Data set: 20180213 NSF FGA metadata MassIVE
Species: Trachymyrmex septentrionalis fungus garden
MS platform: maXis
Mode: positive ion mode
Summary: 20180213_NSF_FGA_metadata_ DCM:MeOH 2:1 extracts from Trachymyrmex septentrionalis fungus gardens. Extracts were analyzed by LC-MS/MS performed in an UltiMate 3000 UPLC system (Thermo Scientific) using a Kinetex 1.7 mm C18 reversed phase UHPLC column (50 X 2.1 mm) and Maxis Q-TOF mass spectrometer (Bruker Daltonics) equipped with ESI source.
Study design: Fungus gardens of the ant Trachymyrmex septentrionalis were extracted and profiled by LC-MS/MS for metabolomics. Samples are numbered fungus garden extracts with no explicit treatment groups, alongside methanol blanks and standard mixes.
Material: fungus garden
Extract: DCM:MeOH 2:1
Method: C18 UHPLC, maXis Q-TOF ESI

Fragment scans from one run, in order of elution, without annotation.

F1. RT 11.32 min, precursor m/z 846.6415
184.9743 5
185.0807 8
220.1675 9
226.9521 6
249.8589 5
252.2002 6
282.1063 5
282.9748 5
283.2589 7
302.0755 5
307.1945 6
405.0500 5
464.3862 5
489.0426 5
576.0026 5
576.3944 5
666.0702 6
710.9991 8
712.3427 6
713.4811 5
714.0593 5
731.5275 5
734.5521 6
735.5321 8
843.5491 8
844.0643 6
844.5641 6
846.6425 100

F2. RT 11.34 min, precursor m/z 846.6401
147.0637 10
167.9863 5
177.0771 5
185.9829 4
212.0117 4
218.9408 5
239.0365 4
257.0036 4
262.9684 5
269.9928 5
297.2050 5
359.0399 5
409.1885 7
594.9426 4
603.3848 4
604.4525 7
605.4515 5
623.3287 4
633.3435 4
711.0129 6
735.5145 5
736.5389 5
797.9237 5
834.8129 4
843.5398 5
843.6920 4
844.0384 4
846.6435 100

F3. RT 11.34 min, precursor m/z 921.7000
134.9538 5
145.9595 9
200.9496 12
211.0500 10
226.9387 6
243.9412 7
321.1641 8
324.9962 7
549.2792 8
621.9874 6
633.0570 4
700.4512 6
716.5178 10
725.5121 9
726.8127 4
728.5549 4
782.9163 5
787.0579 6
819.0261 4
855.7864 6
861.0751 6
889.4769 3
899.0519 6
905.8012 4
917.6819 7
919.6592 5
919.7566 9
921.7068 100

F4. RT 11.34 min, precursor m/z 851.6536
162.9981 7
165.0482 5
218.9663 6
283.9902 5
292.9228 7
293.1711 6
360.0164 4
469.1839 6
537.3071 4
553.3062 5
581.4900 5
613.3394 5
623.3984 6
627.4617 5
682.9352 5
683.2871 5
713.4543 6
715.6009 6
735.5165 11
739.4120 4
762.5679 5
790.3491 5
847.6417 11
847.6990 6
848.6150 9
848.6561 15
848.7329 8
851.6649 100

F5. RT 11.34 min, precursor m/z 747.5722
129.9985 14
140.9734 13
158.9731 16
159.0120 12
235.9580 12
262.8732 18
320.7922 12
325.0797 16
436.1370 11
449.2046 19
521.3141 29
523.3054 14
526.0174 13
569.2405 15
593.2780 12
614.4370 13
633.4299 59
647.5781 11
679.0023 13
693.3819 17
704.4505 16
725.8236 25
743.5359 18
744.0513 15
744.4980 32
745.1580 11
745.5448 32
747.5733 100

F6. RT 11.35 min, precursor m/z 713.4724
107.9677 100
144.0041 77
177.1251 56
184.1695 66
219.1675 47
220.1787 47
260.8826 51
263.9737 50
290.9575 48
321.2260 63
332.9723 59
345.1276 43
363.1179 77
374.3004 43
444.9545 56
477.0226 49
480.9981 57
483.3522 63
497.2551 77
542.2129 55
564.5095 71
576.9777 51
577.3806 47
608.2811 49
617.3029 55
687.4823 63
709.5108 47
711.6522 63

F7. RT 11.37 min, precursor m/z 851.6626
176.0751 6
176.0960 4
200.9459 5
226.9505 4
260.1743 3
272.9738 3
282.9819 4
283.2626 4
355.1756 4
356.0785 3
357.0669 3
371.1015 5
432.9977 3
446.0082 4
461.0083 3
580.0861 3
645.2239 4
646.9987 3
655.4924 3
713.4537 3
720.9236 6
725.5222 4
729.4351 3
792.9561 3
847.6415 3
848.6376 5
850.1099 4
851.6584 100

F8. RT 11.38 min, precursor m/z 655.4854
116.9875 28
164.9174 27
175.0315 41
203.0584 33
207.9596 30
226.9517 20
258.1592 35
287.1894 100
288.1915 24
308.2350 27
313.2713 20
328.1803 33
343.2547 25
344.2585 59
347.8123 28
364.3590 24
389.3197 19
413.2441 24
415.2947 28
487.3296 27
520.1974 19
565.2405 18
588.0191 23
615.3784 19
616.0005 24
631.3432 42
651.5297 20
653.5013 28

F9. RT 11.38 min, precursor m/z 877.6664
158.9604 10
217.1013 25
226.9435 10
226.9623 11
244.0733 12
270.9290 13
308.8858 7
309.2847 15
335.2157 12
364.8998 9
531.1874 6
583.2731 8
591.2438 9
592.7610 6
595.9339 10
655.4890 8
659.2701 7
664.9879 7
672.9672 8
713.0339 8
738.3156 8
740.9932 9
789.9541 6
808.4694 9
809.5923 9
810.6038 7
875.6849 9
877.6616 100

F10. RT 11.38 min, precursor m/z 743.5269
201.0210 14
225.0937 8
334.0722 10
342.0216 8
391.1584 8
409.1246 10
468.7998 8
484.0663 8
488.2488 8
611.0410 11
614.0035 12
617.3931 14
634.4518 11
653.4449 10
656.4796 8
669.6147 9
674.5339 9
699.4627 12
700.4607 11
701.4329 9
702.4387 10
725.4899 8
725.8283 8
728.8092 11
740.0963 10
741.5386 8
741.5982 8
743.5160 100

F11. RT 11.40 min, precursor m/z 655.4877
158.9569 11
169.0030 10
175.0081 11
225.0639 13
254.9794 9
287.1887 48
288.2068 10
294.1234 8
304.9714 9
315.2276 11
315.2995 9
316.2143 9
329.2399 9
335.2199 18
343.2544 29
376.2856 11
385.2311 8
387.9547 10
391.2711 14
391.3086 10
413.2651 21
565.5257 9
571.9595 12
572.5182 9
587.5718 11
614.9968 8
653.3656 8
655.4843 100

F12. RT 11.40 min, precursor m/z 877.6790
142.9315 4
175.0353 2
203.0591 3
217.1000 4
265.9732 3
276.0431 3
378.1544 3
469.9247 2
494.9343 3
522.9919 3
541.1088 4
646.9666 3
657.5079 4
663.3777 3
673.5266 3
685.5964 3
691.0184 3
697.2576 3
703.1012 3
741.0378 3
753.0056 3
809.6168 2
811.0096 3
838.9992 3
863.8893 3
874.6505 3
875.0532 3
877.6807 100
